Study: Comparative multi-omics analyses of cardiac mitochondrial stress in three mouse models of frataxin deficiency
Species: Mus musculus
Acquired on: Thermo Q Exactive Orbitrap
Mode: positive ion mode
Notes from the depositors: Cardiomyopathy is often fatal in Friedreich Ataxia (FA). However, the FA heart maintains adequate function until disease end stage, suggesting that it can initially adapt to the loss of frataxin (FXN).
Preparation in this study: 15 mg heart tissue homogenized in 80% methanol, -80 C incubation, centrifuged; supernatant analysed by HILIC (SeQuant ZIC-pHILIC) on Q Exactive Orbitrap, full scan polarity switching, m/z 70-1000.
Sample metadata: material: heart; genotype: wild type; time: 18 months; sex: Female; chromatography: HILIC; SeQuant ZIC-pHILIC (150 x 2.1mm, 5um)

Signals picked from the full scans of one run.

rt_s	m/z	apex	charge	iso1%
317	426.027	4.0e4	-	-
317	216.138	3.9e4	-	-
317	166.055	3.9e4	-	-
317	429.080	3.7e4	-	-
317	71.012	3.1e4	-	-
318	90.055	3.5e5	-	-
318	268.132	1.6e5	-	-
318	190.107	8.6e4	-	-
318	80.948	8.5e4	-	-
318	218.186	6.2e4	-	-
318	164.107	4.6e4	-	-
318	73.028	4.5e4	-	-
318	220.170	3.8e4	-	-
319	277.140	3.4e4	-	-
320	609.124	2.2e5	1	35
320	291.089	1.1e5	-	-
320	331.002	6.8e4	-	-
320	309.131	5.9e4	-	-
320	480.195	4.9e4	-	-
320	211.996	4.8e4	-	-
320	331.112	4.7e4	-	-
320	120.081	4.0e4	-	-
322	209.149	1.1e5	-	-
322	573.147	9.9e4	-	-
322	136.067	8.2e4	-	-
322	401.983	6.5e4	-	-
322	228.226	4.5e4	-	-
322	162.112	4.2e4	-	-
323	119.035	1.2e5	-	-
323	136.056	1.1e5	-	-
323	250.051	7.3e4	-	-
323	178.072	6.5e4	-	-
323	294.206	5.4e4	-	-
323	413.103	5.0e4	-	-
323	129.139	4.0e4	-	-
324	407.098	4.4e5	1	14
324	633.169	3.0e5	1	24
324	410.073	2.0e5	-	-
324	427.005	1.2e5	-	-
324	661.199	7.5e4	-	-
